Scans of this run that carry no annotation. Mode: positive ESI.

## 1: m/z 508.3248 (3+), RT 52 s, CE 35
133.0853:86 147.7711:15 148.3409:13 173.4555:38 173.4643:34 177.1114:22 204.1174:17 221.1373:31 262.9361:18 491.4298:100 682.5567:21 994.2754:20

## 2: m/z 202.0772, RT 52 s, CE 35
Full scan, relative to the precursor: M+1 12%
75.0117:3 134.9261:3 202.0769:100

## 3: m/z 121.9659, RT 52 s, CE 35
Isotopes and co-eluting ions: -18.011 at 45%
56.0601:62 69.8826:63 79.0411:59 80.0491:100 93.0569:85 93.8787:64

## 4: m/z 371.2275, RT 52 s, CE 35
71.0262:46 71.0854:46 89.0595:100 155.1723:46 345.6770:50 368.4015:49

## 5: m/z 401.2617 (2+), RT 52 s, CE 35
140.6106:46 147.3512:72 147.3607:100 147.3712:75 147.3797:66 165.0832:48 173.4593:91 192.6030:46 228.7978:46 260.4705:51 323.9865:49 374.4159:50 449.8718:50 756.1326:56

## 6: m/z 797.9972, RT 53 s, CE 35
89.0593:100 133.0852:94 185.1258:49 246.8230:54 289.1573:49 290.3242:56 365.8271:53 392.9295:54 421.2505:57 455.7052:61 458.9726:55 706.1339:52 714.9590:62 715.0290:68

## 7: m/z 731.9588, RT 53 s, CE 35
85.9627:17 87.0444:26 89.0599:100 95.0139:17 133.0864:64 159.8380:18 177.1127:39 400.0041:19 462.8658:18 525.4412:19

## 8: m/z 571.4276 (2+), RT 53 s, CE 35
133.0852:100 134.6701:14 155.7713:13 173.4555:41 173.4646:35 177.1114:43 186.2480:14 192.5218:13 221.1383:29 221.5850:20 270.3185:19 453.3041:17 501.4467:16 563.9161:21

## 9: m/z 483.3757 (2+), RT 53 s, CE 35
118.6843:10 133.0852:31 173.4619:100 177.1115:19 177.6833:10 272.1093:11 278.6536:11 283.1741:18 284.1777:22 340.2080:18 433.1076:12 479.6063:11 488.6875:12 719.4041:13

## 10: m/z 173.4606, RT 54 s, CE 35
50.2173:100 61.1795:94 61.3945:78 70.8614:81 82.2400:93 107.2509:87 124.9205:94 141.5930:79 158.4879:87

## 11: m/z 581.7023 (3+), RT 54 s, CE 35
173.4554:100 173.4653:85 177.1115:38 282.2778:51 292.1389:21 398.9774:23 537.5327:35 621.4897:21 679.0441:24 844.7473:21 937.0393:22 1033.5208:21 1219.4580:21 1607.4945:24

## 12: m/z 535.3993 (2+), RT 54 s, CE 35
124.5274:27 133.0853:100 147.3313:27 147.3388:38 147.3481:43 147.3583:65 147.3680:53 147.3766:41 160.1771:35 173.4609:73 173.5300:28 177.1118:60 462.8506:35 833.6443:51

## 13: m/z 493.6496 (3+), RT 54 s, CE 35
133.0854:35 173.4596:100 199.1246:12 221.6412:17 262.0136:13 376.9601:14 571.8713:13 597.3604:15 668.9136:15 681.7892:16 746.6885:18 908.7772:16 980.4377:16 1022.2673:17

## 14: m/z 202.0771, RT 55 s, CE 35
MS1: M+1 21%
54.7341:3 58.9422:3 64.3738:3 77.7277:3 78.2298:3 86.8224:3 90.7993:3 135.7174:3 149.5528:3 173.4590:14 185.7509:3 202.0770:100

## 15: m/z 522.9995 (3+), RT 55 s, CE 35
133.0852:45 173.4581:100 177.1116:35 185.5049:10 193.2555:10 194.8920:11 213.8046:11 221.1379:23 243.1507:11 257.5659:11 905.2971:14 1009.9968:14 1271.2139:15 1300.7594:14

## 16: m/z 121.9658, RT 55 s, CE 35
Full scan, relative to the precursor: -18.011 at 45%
56.1154:73 62.3121:71 67.1519:80 67.8480:77 94.0644:100 113.8225:71

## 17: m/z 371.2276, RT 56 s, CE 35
89.0593:100 127.1477:49 133.0855:73 228.0659:51 287.2299:53

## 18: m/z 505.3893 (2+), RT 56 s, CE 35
133.0851:100 173.4547:77 173.4644:93 177.1114:38 199.1246:35 221.1370:40 224.7725:18 229.5694:17 361.4279:19 362.2219:46 453.6676:18 503.3037:22 658.3774:18 831.7503:21

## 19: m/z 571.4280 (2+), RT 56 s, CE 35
125.7031:9 133.0852:69 147.2056:9 173.4529:22 173.4619:100 177.1110:29 193.0592:9 193.3867:8 221.1376:24 428.7612:14 563.4158:11 734.5717:11 767.4603:13 926.0779:11

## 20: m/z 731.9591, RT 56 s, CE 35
87.0442:32 89.0599:100 106.8900:15 107.1362:16 133.0860:33 158.1017:16 187.0388:16 434.6524:17

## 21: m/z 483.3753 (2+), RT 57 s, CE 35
133.0854:37 173.4573:100 177.1118:15 208.8330:16 221.1367:20 283.1742:16 336.5064:14 370.9364:13 391.3024:14 399.5135:14 487.1000:17 581.8552:14 779.7094:15 795.5162:14

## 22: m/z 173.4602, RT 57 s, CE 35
57.0770:97 83.0675:83 108.1415:89 110.0437:77 133.9554:100 163.8322:93

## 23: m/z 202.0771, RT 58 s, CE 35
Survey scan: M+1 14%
110.9244:3 153.1630:3 181.7919:3 202.0768:100

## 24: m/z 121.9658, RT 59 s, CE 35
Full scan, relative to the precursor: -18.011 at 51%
73.9434:57 94.0646:100

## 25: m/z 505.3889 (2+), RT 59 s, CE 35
104.2049:14 116.2142:12 133.0852:37 173.4584:100 177.1121:18 194.6053:13 195.6394:16 274.2143:16 279.0357:15 291.8922:15 296.6924:15 313.7646:15 328.7909:15 457.4667:20

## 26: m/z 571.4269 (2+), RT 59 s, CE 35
124.5821:13 133.0853:35 173.4577:100 177.1112:22 221.1380:10 241.8869:13 302.3665:12 342.3430:10 356.2789:9 428.3877:10 455.1759:10 555.6123:10 930.3016:11 1102.2115:10

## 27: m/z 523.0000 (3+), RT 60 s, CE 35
133.0854:44 136.1833:9 173.4515:16 173.4606:100 177.1115:25 221.1367:13 243.4197:10 385.4596:12 505.7710:11 680.8579:13 707.9606:11 797.0762:14 843.5270:11 878.5529:14

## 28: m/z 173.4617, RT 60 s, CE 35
54.0881:39 66.6031:43 76.5649:43 120.5643:36 147.3377:53 147.3471:69 147.3559:100 147.3646:67 147.3737:42 147.3833:44 164.8606:39 166.4274:37 167.4090:36 173.4601:85

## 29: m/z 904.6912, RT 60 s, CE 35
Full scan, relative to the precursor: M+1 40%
98.8940:46 116.0811:59 127.9036:65 133.0854:86 151.0444:65 201.2086:72 222.8589:77 231.7748:80 258.9105:86 378.2611:89 512.6810:98 780.5858:100 788.0296:98

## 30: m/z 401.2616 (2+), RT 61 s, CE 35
89.0593:14 100.1533:7 102.1992:7 104.2844:7 108.3509:9 109.2093:7 133.0854:13 134.2460:10 147.2285:10 173.4597:100 179.3874:9 306.4091:12 376.4122:12 517.0267:13

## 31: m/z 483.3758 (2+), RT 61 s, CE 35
133.0854:57 133.2037:21 171.6360:18 173.4541:47 173.4636:100 217.6148:22 224.2947:22 252.6190:22 503.3039:30 559.1456:22 635.2269:22 691.8967:23 853.7420:23 918.2181:25

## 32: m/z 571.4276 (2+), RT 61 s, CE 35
133.0852:70 133.3671:18 136.4842:18 154.5578:21 172.3637:19 173.4548:78 173.4644:100 177.1112:20 193.2667:19 195.7705:21 231.5035:25 286.3686:25 606.5182:28 672.1157:29

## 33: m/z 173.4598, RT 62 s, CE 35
52.8107:19 79.7903:18 82.6444:19 104.1930:19 106.9097:18 123.7190:19 136.1337:20 173.4608:100

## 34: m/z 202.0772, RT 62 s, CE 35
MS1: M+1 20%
66.1738:2 102.5241:3 123.5697:3 147.3391:3 147.3502:5 147.3585:6 147.3683:5 147.3775:3 147.3862:3 157.9120:3 173.4566:6 173.4642:4 193.0404:3 202.0767:100

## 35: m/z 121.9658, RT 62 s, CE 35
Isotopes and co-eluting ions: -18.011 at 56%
73.9218:39 80.0492:66 93.0570:62 94.0647:100

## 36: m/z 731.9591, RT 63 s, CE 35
89.0599:100 133.0860:46 162.9959:18 177.1125:33 269.8338:20 281.7334:20 314.6714:19 406.0237:22 557.3730:25 670.4506:22

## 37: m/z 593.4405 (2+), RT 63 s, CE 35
133.0850:27 137.9564:16 173.4544:59 173.4639:100 176.4288:17 177.1115:21 221.1984:19 297.7249:19 331.4576:19 376.6828:18 623.9579:21 736.2999:19 1093.2019:20 1170.8933:21

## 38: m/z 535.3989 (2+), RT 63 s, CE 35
113.5816:5 119.2596:5 119.9823:5 127.4145:6 127.7882:7 129.6027:6 133.0852:20 144.5856:6 173.4596:100 177.1109:9 258.3274:9 372.1962:8 391.6880:8 407.7788:8

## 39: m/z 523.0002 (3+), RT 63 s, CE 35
133.0853:60 173.4540:39 173.4633:100 177.1113:36 221.1373:34 275.8539:17 362.1736:18 437.1628:17 464.3596:21 498.0927:18 929.2974:18 1145.3066:22 1183.2462:17 1498.3779:19

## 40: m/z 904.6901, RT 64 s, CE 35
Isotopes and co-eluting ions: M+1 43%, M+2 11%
100.9337:43 118.9774:39 129.9948:46 133.0855:54 187.8922:61 189.0705:67 200.7695:56 239.1359:67 306.0194:66 334.0610:80 821.5897:71 888.6655:100 891.6511:69

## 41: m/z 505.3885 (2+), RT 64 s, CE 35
133.0853:70 173.4562:100 173.4657:49 177.1113:44 221.1376:24 362.2209:36 362.7244:22 370.6829:16 378.9394:17 470.7214:19 657.8140:21 764.8269:20 890.1642:21 932.2057:21

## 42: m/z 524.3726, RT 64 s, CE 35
71.0851:32 79.9047:26 89.0592:100 92.0971:25 114.1190:25 133.0854:95 133.8898:35 202.7974:29 204.0989:26 395.6832:26 461.5660:33

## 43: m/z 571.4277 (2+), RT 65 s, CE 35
117.0906:12 133.0853:71 173.4580:100 173.4685:23 175.0955:12 177.1113:29 191.2073:12 221.1383:16 243.0259:12 274.0515:12 362.0911:13 428.7648:16 490.8184:15 741.4615:16

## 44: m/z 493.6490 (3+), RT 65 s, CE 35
133.0851:58 169.3202:16 171.3133:16 173.4529:27 173.4635:100 177.1115:41 202.2849:17 233.4606:15 262.2619:15 312.0184:18 313.2373:16 335.0073:17 342.4682:19 558.4675:20

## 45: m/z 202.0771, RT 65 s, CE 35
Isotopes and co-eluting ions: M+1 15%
58.1967:3 65.2270:3 78.3530:3 86.4953:3 86.7833:3 104.5547:3 119.6365:4 119.7237:4 158.3806:3 165.2511:3 173.4563:5 173.4631:5 186.6690:3 202.0769:100

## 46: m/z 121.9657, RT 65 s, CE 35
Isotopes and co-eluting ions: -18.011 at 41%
62.0600:57 93.0569:100 109.0566:77 117.8564:59

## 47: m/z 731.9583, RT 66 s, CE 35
89.0599:100 112.0526:19 133.0863:71 189.8989:21 212.2634:24 221.1390:29 331.7099:21 337.6842:23 342.0873:22 388.1516:26 389.4062:24 469.0202:23

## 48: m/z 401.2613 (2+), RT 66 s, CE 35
173.4527:27 173.4625:100 221.9623:17 239.9773:17 255.3752:19 290.8916:18 297.4093:17 375.5313:18 404.8177:17 408.9279:20 415.8887:18 427.8167:17 586.8659:21 703.6719:18

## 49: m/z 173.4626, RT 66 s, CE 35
51.2839:48 55.4598:53 55.8153:45 58.0625:45 68.2264:46 72.8945:49 88.6733:48 93.4512:50 97.8390:48 105.3559:49 147.3408:49 147.3512:100 147.3611:100 147.3707:82

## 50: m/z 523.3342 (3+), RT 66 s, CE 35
133.0853:68 173.4545:56 173.4640:100 177.1111:27 199.1245:18 211.3934:19 221.1375:17 343.3315:19 399.5894:17 451.7690:18 564.8889:19 655.7072:23 689.7106:20 1248.9351:21

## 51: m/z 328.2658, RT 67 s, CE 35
64.0660:16 75.0257:35 89.0595:24 93.0362:50 98.9837:100 114.1355:17 170.0038:16 234.2706:16

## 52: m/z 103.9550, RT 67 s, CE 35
51.8936:46 58.0650:100 62.9288:69

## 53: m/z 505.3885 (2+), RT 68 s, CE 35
129.4947:7 133.0853:54 151.1056:8 173.4525:19 173.4609:100 173.5605:8 177.1113:21 186.6938:8 187.5411:8 187.7717:8 221.1376:17 362.2223:24 366.5123:11 397.2406:13

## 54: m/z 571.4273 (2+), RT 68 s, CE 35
133.0853:73 134.0888:12 173.4591:100 177.1114:37 178.1146:12 221.1372:19 323.3195:11 432.2796:12 563.4159:17 627.2085:12 629.6868:12 822.2230:11 825.5372:12 861.6716:13

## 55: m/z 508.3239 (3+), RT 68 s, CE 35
133.0853:84 147.3514:42 147.3601:62 147.3687:35 173.4574:42 177.1120:48 199.1252:37 259.8784:36 262.8083:38 409.2203:35 491.4294:100 560.9633:39 1311.0631:36 1314.4255:40

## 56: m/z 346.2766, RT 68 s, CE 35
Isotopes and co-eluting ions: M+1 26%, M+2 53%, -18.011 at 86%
75.0258:55 93.0362:81 117.0728:30 304.2292:100

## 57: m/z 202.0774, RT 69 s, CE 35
56.9319:3 68.0587:3 69.0778:3 70.9493:3 102.0910:4 159.8189:3 202.0769:100

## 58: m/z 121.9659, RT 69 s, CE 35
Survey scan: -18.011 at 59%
54.5962:48 58.7095:46 85.3792:60 94.0646:100 100.7859:51

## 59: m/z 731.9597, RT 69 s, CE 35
87.0442:23 89.0599:100 122.9021:17 133.0864:75 177.1122:21 246.2406:15 265.8968:15 375.0318:15 418.3354:17 532.5765:17

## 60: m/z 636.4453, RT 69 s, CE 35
87.0436:56 89.0592:100 133.0853:77 162.1442:31 177.1113:29 193.8550:30 221.1379:52 398.2656:28 445.4139:28

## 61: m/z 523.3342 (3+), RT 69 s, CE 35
133.0852:44 173.4617:100 177.1115:16 199.1239:9 203.2509:9 252.1595:9 780.9153:11 840.9562:12 928.9426:11 992.1539:11 1060.2703:9 1135.8158:10 1160.1483:11 1281.0096:11

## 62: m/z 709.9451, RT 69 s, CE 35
87.0439:31 89.0599:100 133.0862:82 177.1124:47 208.1358:19 217.1512:21 221.1386:27 242.0399:21 276.9492:23 440.7603:21 496.2739:32 552.3334:46 608.3990:35 664.4609:67

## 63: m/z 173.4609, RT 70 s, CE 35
55.3105:9 65.0017:8 68.4132:9 79.8393:8 97.0484:8 173.4631:100

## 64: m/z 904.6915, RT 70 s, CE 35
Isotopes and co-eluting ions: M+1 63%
103.9180:34 133.0853:48 134.1751:38 151.9205:43 157.8426:45 177.1117:64 198.0638:50 215.1583:45 250.2639:51 256.8608:51 263.2584:52 536.2339:60 719.1552:56 888.6679:100

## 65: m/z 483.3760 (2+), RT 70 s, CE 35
133.0853:100 147.3396:37 147.3487:37 147.3576:47 147.3678:33 173.4618:53 173.9909:25 177.1112:41 188.2574:27 217.3139:26 284.1782:57 335.0471:30 338.1974:34 843.7574:33

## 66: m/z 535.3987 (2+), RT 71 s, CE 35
133.0853:28 150.9493:8 173.4580:100 177.1113:12 260.9265:7 263.7644:7 274.5612:9 380.1326:9 471.7946:12 628.0507:9 639.6951:10 641.9818:10 644.2183:10 647.4266:9

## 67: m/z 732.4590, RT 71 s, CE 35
87.0436:72 89.0592:100 101.0120:34 107.8749:33 118.8348:33 133.0854:71 140.9204:42 149.0543:41 318.2978:48 482.1078:56 496.5009:58 698.4908:52

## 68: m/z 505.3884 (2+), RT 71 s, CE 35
133.0852:90 173.4539:30 173.4632:100 177.1115:37 199.1241:17 221.1377:15 265.1630:15 274.0303:11 337.9487:12 362.2213:35 362.7247:21 370.7324:12 547.3282:18 549.1761:13

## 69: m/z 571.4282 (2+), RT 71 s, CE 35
133.0852:96 173.4542:42 173.4635:100 177.1109:49 177.1388:17 221.1371:17 341.3421:17 516.6797:17 563.4157:21 712.8105:17 949.7271:21 968.1936:20 1099.7411:19 1139.0389:20

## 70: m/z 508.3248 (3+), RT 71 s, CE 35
133.0853:50 151.4357:12 173.4577:100 177.1112:39 198.6832:12 221.1374:15 260.6031:12 266.7981:13 393.1135:13 491.4290:41 583.1549:14 654.5281:13 969.2625:13 1290.1132:15

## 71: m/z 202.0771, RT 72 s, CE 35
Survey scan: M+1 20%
54.0458:4 70.9851:4 151.0663:3 159.1293:4 168.1956:4 195.9125:4 202.0770:100

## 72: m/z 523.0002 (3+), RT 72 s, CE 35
133.0854:60 173.4567:100 173.4660:26 177.1118:18 243.1520:13 247.2375:14 252.0608:12 289.4816:14 316.2508:13 394.0800:14 496.1065:12 618.8342:13 1075.8865:18 1500.1294:16

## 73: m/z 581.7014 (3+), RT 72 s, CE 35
147.5231:17 165.0775:19 167.7923:18 173.4552:100 173.4649:98 186.9953:18 218.1944:20 221.1382:22 282.2781:28 333.3306:22 347.9543:20 837.0100:22 935.8858:21 1646.3127:22

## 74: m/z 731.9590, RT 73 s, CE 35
87.0441:32 89.0599:100 131.8468:19 133.0862:74 177.1125:25 258.9015:14 402.0565:15 449.2536:15 701.1234:17

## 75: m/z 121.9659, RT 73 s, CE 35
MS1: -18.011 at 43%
93.0570:76 94.0642:100

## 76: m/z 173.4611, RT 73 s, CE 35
58.0209:89 82.0709:98 87.0465:80 155.9458:86 156.8275:100

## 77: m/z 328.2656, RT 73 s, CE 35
66.9272:16 73.0029:15 75.0257:53 75.0406:16 93.0361:83 98.9836:100 102.0618:19 117.0724:41 155.1444:20 156.1387:17 257.2085:18 290.7557:17 304.2297:23 328.2639:19

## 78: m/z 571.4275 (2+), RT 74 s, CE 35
117.0904:13 133.0853:94 158.4518:14 173.4564:100 173.4657:42 177.1115:40 221.1366:21 336.9703:12 428.2627:16 563.3680:16 583.0750:16 603.7784:14 724.2628:14 992.6856:17

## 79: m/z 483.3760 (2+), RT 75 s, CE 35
133.0852:22 173.4591:100 177.1118:10 248.4100:10 250.3410:8 283.1743:14 284.1764:8 340.2082:8 363.8375:8 380.8139:8 501.4651:9 560.9385:8 806.4948:8 899.2922:8

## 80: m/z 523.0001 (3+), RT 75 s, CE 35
133.0851:100 152.5270:24 153.7691:21 156.5939:19 173.4581:89 177.1115:59 179.6838:23 221.1379:46 241.9888:22 324.3299:26 358.2337:27 386.2031:21 431.6622:23 1153.3265:27

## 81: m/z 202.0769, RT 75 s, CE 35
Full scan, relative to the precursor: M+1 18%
79.8757:3 106.9418:3 186.8360:3 202.0770:100

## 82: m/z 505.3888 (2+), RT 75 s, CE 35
116.9690:4 121.5393:7 122.6000:5 133.0853:16 134.0877:6 153.0999:5 156.5333:5 173.4605:100 185.9296:7 199.1245:6 217.7441:7 343.2363:6 377.2995:7 550.9693:7

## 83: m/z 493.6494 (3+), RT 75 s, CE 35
133.0852:100 161.6999:30 173.4553:29 173.4626:63 177.1116:50 217.1597:30 248.8136:31 283.8310:32 317.4867:32 346.7227:33 376.9496:32 427.5135:31 455.3773:32 839.2416:31

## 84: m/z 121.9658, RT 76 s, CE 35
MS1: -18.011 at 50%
73.1058:56 94.0647:80 95.0486:100 112.0533:63

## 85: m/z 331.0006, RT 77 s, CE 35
88.0908:9 98.9837:100 215.1374:11 232.1937:11 236.2657:9 306.6776:11 308.3644:9 327.1171:10

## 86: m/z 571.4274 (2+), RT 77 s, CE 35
133.0853:100 134.0886:17 173.4579:26 174.9120:17 177.1116:35 199.6261:22 210.0827:18 221.1376:22 229.5657:16 811.4912:21 870.2281:25 889.4373:21 1010.7335:19 1074.9257:20

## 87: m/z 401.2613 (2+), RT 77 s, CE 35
89.0593:12 105.9997:5 108.6496:5 133.0853:11 158.2263:6 173.4597:100 209.3356:7 238.3502:7 312.3265:8 675.3606:11

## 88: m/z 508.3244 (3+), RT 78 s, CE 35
133.0853:63 142.6535:10 154.5742:10 173.4541:37 173.4632:100 174.4994:11 177.1115:17 221.1384:13 260.9827:12 265.0915:12 288.3586:12 358.0854:14 491.4294:65 617.3494:13

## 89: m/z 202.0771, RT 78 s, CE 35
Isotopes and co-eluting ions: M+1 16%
61.0888:3 63.9648:3 73.9652:4 98.0803:3 171.0643:3 202.0770:100

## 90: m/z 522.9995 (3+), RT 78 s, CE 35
133.0853:100 147.3358:25 147.3531:40 147.3604:30 147.3703:29 173.4580:58 177.1116:39 199.1237:32 221.1379:28 494.2496:24 1171.6915:27 1252.5638:23 1503.7849:25 1567.3297:26

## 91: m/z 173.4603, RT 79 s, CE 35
50.1568:52 50.7319:45 56.4854:51 59.8178:49 60.1720:43 62.4747:57 64.3408:48 72.0927:44 78.3456:42 83.4756:55 83.5159:45 135.1146:51 173.4635:100

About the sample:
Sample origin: Homo sapiens
Acquired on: Obitrap ID-X Tribrid
Time: 834 days post-mortem
Decomposition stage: Skeletonised
Material: tibial bone
Clinical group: deceased body donor
Method: HILIC, positive ESI, metabolomics
Title: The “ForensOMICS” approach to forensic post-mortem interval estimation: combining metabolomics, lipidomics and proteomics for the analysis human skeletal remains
